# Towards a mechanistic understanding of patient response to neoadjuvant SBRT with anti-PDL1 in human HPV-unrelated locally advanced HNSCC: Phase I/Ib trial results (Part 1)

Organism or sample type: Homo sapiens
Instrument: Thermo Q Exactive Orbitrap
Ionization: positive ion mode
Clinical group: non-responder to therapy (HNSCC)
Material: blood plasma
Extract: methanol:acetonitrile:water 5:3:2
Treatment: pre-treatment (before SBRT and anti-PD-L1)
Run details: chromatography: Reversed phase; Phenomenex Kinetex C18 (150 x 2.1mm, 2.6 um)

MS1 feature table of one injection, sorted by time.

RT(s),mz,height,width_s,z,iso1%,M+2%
281,70.041,2.8e4,9,-,-,-
281,120.066,2.4e4,19,-,-,-
281,181.988,2.1e4,9,-,-,-
282,166.050,2.6e4,10,-,-,-
282,142.962,2.3e4,8,-,-,-
282,129.091,2.3e4,21,-,-,-
282,156.984,2.1e4,8,-,-,-
282,147.029,2.1e4,7,-,-,-
282,595.135,1.7e4,4,-,-,-
282,99.014,6.6e4,11,-,-,-
282,75.101,2.2e4,7,-,-,-
282,150.077,2.0e4,7,-,-,-
282,88.113,2.9e4,5,-,-,-
282,92.523,2.4e4,4,-,-,-
282,142.123,2.4e4,9,-,-,-
283,174.113,1.9e4,4,-,-,-
284,196.126,2.0e4,5,-,-,-
285,197.117,2.1e4,5,-,-,-
285,71.050,2.2e4,7,-,-,-
285,147.076,1.7e4,3,-,-,-
286,125.024,2.0e4,3,-,-,-
286,435.170,2.5e4,12,-,-,-
287,659.835,2.7e4,12,-,-,-
287,236.998,2.2e4,5,-,-,-
287,153.055,2.1e4,8,-,-,-
287,90.977,2.1e4,5,-,-,-
287,168.055,2.1e4,4,-,-,-
288,73.029,2.0e4,7,-,-,-
288,174.977,2.0e4,5,-,-,-
288,113.097,2.0e4,8,-,-,-
289,193.989,2.4e4,4,-,-,-
289,76.077,2.3e4,9,-,-,-
289,213.148,2.1e4,5,-,-,-
289,217.105,2.1e4,12,-,-,-
289,207.033,2.0e4,7,-,-,-
290,197.117,2.4e4,7,-,-,-
290,179.107,2.2e4,30,-,-,-
291,155.994,4.4e4,8,-,-,-
291,125.038,2.7e4,5,-,-,-
291,165.983,2.6e4,5,-,-,-
291,658.224,2.6e4,5,-,-,-
291,357.066,2.5e4,10,-,-,-
291,142.939,2.4e4,24,-,-,-
291,164.067,2.3e4,7,-,-,-
291,112.967,2.3e4,5,-,-,-
291,129.102,2.2e4,3,-,-,-
291,157.083,2.2e4,4,-,-,-
291,181.988,2.1e4,6,-,-,-
291,287.149,2.1e4,8,-,-,-
291,118.035,2.5e4,11,-,-,-
291,97.969,2.3e4,2,-,-,-
291,129.055,1.3e5,7,-,-,-
291,115.029,2.4e4,5,-,-,-
291,374.098,2.4e4,26,-,-,-
291,253.216,2.3e4,7,-,-,-
291,137.133,2.1e4,10,-,-,-
291,148.097,2.1e4,7,-,-,-
291,193.122,2.0e4,6,-,-,-
291,79.520,1.9e4,3,-,-,-
292,159.962,2.5e4,19,-,-,-
292,188.100,2.3e4,3,-,-,-
292,199.133,2.2e4,16,-,-,-
292,447.099,2.3e4,14,-,-,-
292,168.055,2.0e4,4,-,-,-
293,207.985,2.0e4,3,-,-,-
294,99.014,4.9e4,2,-,-,-
294,125.024,2.2e4,5,-,-,-
294,127.967,2.0e4,3,-,-,-
294,163.965,1.8e4,3,-,-,-
294,429.088,1.9e4,5,-,-,-
295,150.077,2.6e4,7,-,-,-
295,129.139,2.5e4,3,-,-,-
296,224.128,2.2e4,7,-,-,-
296,99.014,5.3e4,4,-,-,-
296,85.085,2.2e4,3,-,-,-
297,129.055,3.6e5,2,-,-,-
297,211.169,2.5e4,11,-,-,-
297,269.247,2.4e4,7,-,-,-
298,154.086,2.9e5,2,-,-,-
298,122.060,2.5e5,2,-,-,-
298,96.045,2.2e5,2,-,-,-
298,112.076,1.9e5,2,-,-,-
298,109.029,1.4e5,2,-,-,-
298,128.107,1.4e5,2,-,-,-
298,126.092,7.0e4,2,-,-,-
298,142.123,6.8e4,2,-,-,-
298,95.061,6.3e4,2,-,-,-
298,180.102,5.5e4,2,-,-,-
298,112.067,4.5e4,2,-,-,-
298,134.060,3.9e4,2,-,-,-
298,150.091,3.6e4,2,-,-,-
298,85.048,3.4e4,2,-,-,-
298,131.070,3.1e4,11,-,-,-
298,213.148,2.2e4,2,-,-,-
298,133.097,2.0e4,6,-,-,-
298,159.102,2.3e4,2,-,-,-
